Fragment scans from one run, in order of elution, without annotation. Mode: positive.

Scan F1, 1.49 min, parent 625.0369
289.9438|181 351.9601|258 393.9651|447 413.9772|393 415.9706|196 455.9905|274 475.9976|307 477.9906|649 478.9868|193 540.0084|1234 541.0117|334 558.0140|514 622.0309|9999 623.0344|2800

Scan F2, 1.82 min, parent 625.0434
291.9385|168 333.9458|181 351.9585|175 393.9656|482 413.9778|188 415.9668|293 455.9823|341 475.9926|381 477.9855|521 540.0062|1579 541.0132|248 558.0118|538 622.0271|9999 623.0300|2861

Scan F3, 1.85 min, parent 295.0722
86.0993|855 97.0272|2274 110.0316|1032 112.0498|6533 125.0707|645 135.0293|2484 137.0947|879 149.0461|1008 152.0555|9999 153.0403|565 154.0389|702 155.0446|742 186.0926|831 205.1014|710

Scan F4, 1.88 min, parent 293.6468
94.0390|1003 95.0232|642 112.0242|677 112.0499|7817 125.0684|827 133.0762|774 135.0302|1064 143.0726|642 147.0397|1556 152.0562|9999 153.0431|1240 155.0465|660 155.0789|967 204.1008|730

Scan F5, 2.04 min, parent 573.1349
97.0284|2306 109.0491|372 112.0479|2715 136.0575|9999 137.0592|1465 212.9971|427 227.0676|738 263.9577|366 330.0422|488 348.0668|2934 349.0551|500 366.0742|366 418.0622|360 438.0122|433

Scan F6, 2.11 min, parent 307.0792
95.0619|603 112.0472|541 120.0760|751 135.0317|2820 136.0330|655 136.0616|9999 137.0381|594 137.0612|995 138.0564|611 152.0575|5380 153.0447|1581 202.1045|603 211.0781|655 256.0525|507

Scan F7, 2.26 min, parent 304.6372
97.0271|578 119.0890|525 130.0515|578 130.0842|797 135.0298|1313 136.0243|560 136.0611|9999 137.0624|586 152.0567|8510 183.1439|806 208.0834|604 228.0694|552 238.1638|560 244.0889|622

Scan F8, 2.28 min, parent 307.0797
97.0291|707 110.0353|352 112.0548|293 135.0302|2071 136.0619|9999 137.0650|601 143.0834|244 152.0564|9560 153.0463|1185 154.0429|594 158.0126|288 162.0579|202 244.0793|220 250.0957|259

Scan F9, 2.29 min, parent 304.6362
97.0260|478 127.0865|254 130.0459|257 130.9993|257 135.0293|2842 136.0609|7084 137.0456|390 152.0566|9999 153.0421|1463 154.0437|246 183.1082|250 184.0074|493 238.1551|243 243.1141|290

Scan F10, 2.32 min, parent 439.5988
95.0247|644 97.0249|1236 112.0495|9999 113.0481|662 136.0343|809 136.0629|5541 137.0447|1218 137.0637|1496 182.0843|635 246.1149|609 306.9431|635 330.0567|766 348.0816|1053 422.0797|592

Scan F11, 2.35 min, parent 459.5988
97.0287|2098 112.0508|9999 113.0525|479 136.0621|9174 137.0641|742 152.0567|9726 153.0583|567 164.0575|623 188.0687|441 232.0828|424 309.0348|436 330.0566|632 348.0699|1803 444.0865|830

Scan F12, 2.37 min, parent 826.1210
117.0592|287 158.0506|233 169.0191|256 188.0708|7016 189.0749|639 205.0942|3003 206.0983|568 252.0742|485 384.1112|290 621.7485|222 621.9613|434 622.0272|9999 623.0290|1750 624.0290|328

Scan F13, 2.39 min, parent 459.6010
95.0242|812 97.0296|1313 112.0492|9789 136.0603|8105 137.0411|470 137.0661|883 152.0568|9999 153.0584|839 176.9940|568 248.0837|466 330.0662|554 348.0737|3193 349.0729|532 444.0901|626

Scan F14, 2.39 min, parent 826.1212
119.0706|139 146.0388|130 146.0553|230 188.0692|6010 189.0711|699 204.0910|124 205.0961|1838 206.1060|330 252.0725|141 275.0700|141 348.0732|168 621.9088|177 622.0284|9999 623.0319|1599

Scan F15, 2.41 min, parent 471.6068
97.0287|1077 136.0615|9999 137.0636|826 152.0563|4238 153.0519|330 183.0714|278 193.0481|285 232.0793|274 248.0869|432 250.0933|657 309.0406|304 330.0603|540 348.0641|890 349.0722|574

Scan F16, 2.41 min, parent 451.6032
95.0247|581 97.0293|1876 112.0501|1366 134.0369|518 136.0618|9999 176.9938|565 182.0406|549 211.0592|824 230.0781|549 232.0793|597 240.1464|518 330.0594|2551 331.0552|534 348.0665|2213

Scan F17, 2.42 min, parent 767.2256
97.0259|346 136.0620|702 137.0472|301 170.1218|333 252.0269|415 252.0699|2903 253.0503|283 257.1509|278 274.0555|283 384.1129|9999 385.1139|1354 386.1209|433 562.0140|315 713.1406|323

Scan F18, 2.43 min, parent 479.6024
84.0504|583 97.0334|693 107.0487|547 136.0599|5849 137.0647|809 145.0704|620 152.0579|9999 153.0579|773 190.0860|547 203.0789|576 330.0428|715 330.0679|1028 341.2368|540 348.0690|613

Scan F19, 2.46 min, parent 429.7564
97.0312|1461 112.0492|453 135.0263|795 136.0606|9999 137.0650|1254 152.0296|581 152.0567|5922 153.0573|636 185.0854|599 199.1116|507 229.1615|453 294.9384|465 312.0476|648 348.0727|777

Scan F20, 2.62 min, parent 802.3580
185.0939|2397 213.0839|4707 243.1116|3423 244.0996|2224 326.1759|7441 327.1275|2885 343.1992|2090 454.2290|9999 459.1927|2820 460.1743|2204 477.1971|4670 568.2693|2829 785.3536|2167 802.3569|8090

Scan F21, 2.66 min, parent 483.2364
102.0515|1828 110.0736|1258 129.1032|9999 130.1078|1240 155.0839|826 173.0898|820 177.0905|1177 185.0919|3606 212.1380|1546 213.0900|1202 217.0753|989 230.1557|2191 305.1791|839 311.1232|832

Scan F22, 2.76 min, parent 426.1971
84.0819|648 110.0698|9999 111.0730|1216 129.0976|701 147.1062|630 155.0855|657 156.0788|1261 165.0473|622 192.0586|773 199.1032|1136 207.0992|720 225.1007|826 227.1094|630 242.0935|604

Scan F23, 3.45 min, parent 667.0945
143.1180|2064 159.0751|1188 171.1127|1460 187.0705|1844 215.1011|1416 217.0824|1171 227.0658|5717 245.0764|3210 258.1061|2021 288.1188|3037 316.1130|9999 317.1179|1233 387.1509|5781 388.1534|1035

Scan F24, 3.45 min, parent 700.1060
143.1176|1282 159.0747|2097 171.1114|1859 189.0869|1144 227.0644|5869 245.0767|3498 258.1066|1621 288.1210|5439 289.1272|1684 316.1164|9999 317.1146|1383 341.1465|1126 387.1513|5331 644.0070|1538

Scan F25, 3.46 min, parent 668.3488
130.0483|874 143.1192|2378 159.0752|1155 171.1114|1168 187.0709|2147 189.0871|1097 215.1026|1004 227.0652|5346 245.0774|3127 258.1094|1708 288.1190|2452 316.1128|9999 317.1154|1688 387.1503|4509

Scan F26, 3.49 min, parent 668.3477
143.1187|4013 159.0735|2071 171.1135|2109 189.0854|1240 215.1004|2138 227.0653|6630 245.0761|3908 258.1053|2456 286.1079|1428 286.1337|1565 288.1177|2472 316.1134|9999 387.1521|4301 622.0333|1534

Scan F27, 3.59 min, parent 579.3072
129.1010|1832 145.0621|1494 148.0596|2048 173.0569|2193 187.1081|2065 215.1035|6078 226.1547|6928 244.1282|1571 272.1268|3420 325.2271|2370 375.2316|1433 387.1504|5493 472.2751|9999 473.2777|1899

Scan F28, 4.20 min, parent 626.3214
130.1057|939 169.1383|1013 232.9295|809 234.1168|752 242.2005|827 267.9334|967 373.9622|1013 394.9661|836 413.9750|827 479.0015|1263 540.0084|1412 541.0091|1124 623.0364|9999 624.0355|3781

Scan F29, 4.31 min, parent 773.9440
126.0215|292 337.2613|322 355.2576|251 462.2657|2108 463.2716|529 480.2074|452 480.2755|9999 481.2779|3044 482.2810|879 498.2884|2470 499.2954|800 500.2872|377 516.2963|950 517.3014|440

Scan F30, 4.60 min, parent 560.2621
84.0738|421 86.0988|585 128.0124|427 129.1018|1506 187.1111|402 240.1277|488 319.2357|518 379.1516|409 413.2634|585 506.2216|756 524.2393|762 525.2455|524 558.2416|1085 560.2642|9999

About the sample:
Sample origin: Mus musculus
Acquired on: maXis
Preparation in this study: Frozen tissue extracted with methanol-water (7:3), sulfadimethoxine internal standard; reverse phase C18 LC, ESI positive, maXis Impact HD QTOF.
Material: jejunum
Extract: methanol-water (7:3)
Method: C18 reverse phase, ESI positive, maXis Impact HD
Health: healthy
Background: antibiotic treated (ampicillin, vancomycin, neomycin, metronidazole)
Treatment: gavage of Tyrosocholic acid
Data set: Antibiotic Mice All Tissue
Tags: Antibiotics, Bile Acids, Mice tissue
Repository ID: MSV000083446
